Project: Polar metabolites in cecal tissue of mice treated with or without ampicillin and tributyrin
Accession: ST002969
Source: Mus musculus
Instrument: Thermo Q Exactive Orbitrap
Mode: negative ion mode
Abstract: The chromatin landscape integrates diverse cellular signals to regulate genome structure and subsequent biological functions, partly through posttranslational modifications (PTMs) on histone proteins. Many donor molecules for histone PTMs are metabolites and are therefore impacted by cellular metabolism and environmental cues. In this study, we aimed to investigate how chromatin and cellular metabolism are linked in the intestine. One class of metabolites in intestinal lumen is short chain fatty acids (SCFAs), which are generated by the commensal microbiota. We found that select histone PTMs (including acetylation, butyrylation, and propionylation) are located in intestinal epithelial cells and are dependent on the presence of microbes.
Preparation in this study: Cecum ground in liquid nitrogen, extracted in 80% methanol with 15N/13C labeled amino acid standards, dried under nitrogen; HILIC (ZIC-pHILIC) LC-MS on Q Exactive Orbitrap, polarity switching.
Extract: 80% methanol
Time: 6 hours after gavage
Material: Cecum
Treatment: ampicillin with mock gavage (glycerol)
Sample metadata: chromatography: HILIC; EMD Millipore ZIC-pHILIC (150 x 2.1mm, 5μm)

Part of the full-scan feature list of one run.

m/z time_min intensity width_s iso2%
173.083 6.71 9.4e4 14 -
144.057 6.71 8.1e4 10 -
198.078 6.71 7.5e4 14 -
93.009 6.71 7.4e4 8 -
150.031 6.71 5.8e4 6 -
160.052 6.71 5.1e4 12 -
119.025 6.71 4.8e4 12 -
160.063 6.71 4.6e4 10 -
162.078 6.71 4.6e4 10 -
164.047 6.71 4.5e4 12 -
133.060 6.71 4.4e4 8 -
135.031 6.71 4.0e4 8 -
190.073 6.71 4.0e4 10 -
140.047 6.71 3.9e4 29 -
200.094 6.71 3.9e4 6 -
133.041 6.71 3.7e4 8 -
138.031 6.71 3.6e4 12 -
97.004 6.71 3.5e4 17 -
210.078 6.71 3.4e4 8 -
216.089 6.71 3.4e4 12 -
85.004 6.71 3.3e4 43 -
79.030 6.71 3.3e4 12 -
164.083 6.71 3.3e4 8 -
136.052 6.75 2.0e5 10 -
186.078 6.75 1.3e5 10 -
96.057 6.75 9.1e4 12 -
172.063 6.75 5.9e4 12 -
135.068 6.75 5.3e4 14 -
104.026 6.75 5.1e4 14 -
177.078 6.75 5.0e4 10 -
120.020 6.75 4.4e4 12 -
185.083 6.75 4.4e4 12 -
202.073 6.75 4.1e4 10 -
146.036 6.75 4.1e4 14 -
213.089 6.75 4.1e4 8 -
84.020 6.75 4.1e4 16 -
110.044 6.75 3.7e4 27 -
108.040 6.75 3.3e4 10 -
174.078 6.75 3.2e4 10 -
533.167 6.75 3.7e4 21 -
60.978 6.78 1.5e5 6 -
60.931 6.78 6.1e4 50 -
60.961 6.78 3.3e4 12 -
61.008 6.81 1.4e5 12 -
114.056 6.81 5.5e4 169 -
178.051 6.81 4.0e4 21 -
338.197 6.84 4.2e4 75 -
295.609 6.84 3.8e4 19 -
367.103 6.84 3.6e4 18 -
80.965 6.88 3.1e5 16 -
114.936 6.88 1.1e5 12 -
253.050 6.88 6.4e4 19 -
689.283 6.88 7.4e4 25 -
127.040 6.91 4.1e4 39 -
759.289 6.91 6.0e4 25 -
135.987 6.94 1.5e5 27 -
156.067 6.94 5.0e4 81 -
186.113 6.97 2.5e5 49 -
66.010 6.97 1.9e5 12 -
131.036 6.97 1.8e5 10 -
136.052 6.97 1.7e5 14 -
105.046 6.97 1.5e5 21 -
147.067 6.97 1.3e5 12 -
69.009 6.97 9.9e4 10 -
203.997 6.97 8.7e4 23 -
67.030 6.97 5.8e4 12 -
152.046 6.97 5.6e4 16 -
161.083 6.97 5.3e4 12 -
158.047 6.97 5.0e4 10 -
97.004 6.97 4.2e4 25 -
166.062 6.97 4.2e4 29 -
243.033 6.97 4.2e4 21 -
89.015 6.97 3.3e4 8 -
61.008 7.01 1.4e5 12 -
279.127 7.04 8.1e4 18 -
95.986 7.04 4.8e4 169 -
254.062 7.04 4.7e4 25 -
151.007 7.07 6.1e4 23 -
310.115 7.07 4.6e4 16 -
208.065 7.07 4.0e4 19 -
554.283 7.08 1.3e5 77 -
60.977 7.10 1.4e5 14 -
273.146 7.10 6.7e4 19 -
170.082 7.10 3.6e4 54 -
660.343 7.11 5.3e4 21 8
673.220 7.11 3.8e4 37 -
539.286 7.11 3.3e4 16 -
72.993 7.14 1.7e5 8 -
146.046 7.14 1.2e5 19 -
141.019 7.14 4.4e4 14 -
555.287 7.14 3.6e4 72 -
176.039 7.17 7.8e4 25 -
146.055 7.17 3.3e4 8 -
769.199 7.17 6.4e4 23 -
108.057 7.20 8.1e4 29 -
116.025 7.20 6.0e4 25 -
200.094 7.20 3.9e4 10 -
150.031 7.20 3.9e4 12 -
123.020 7.20 3.6e4 25 -
119.061 7.20 3.5e4 10 -
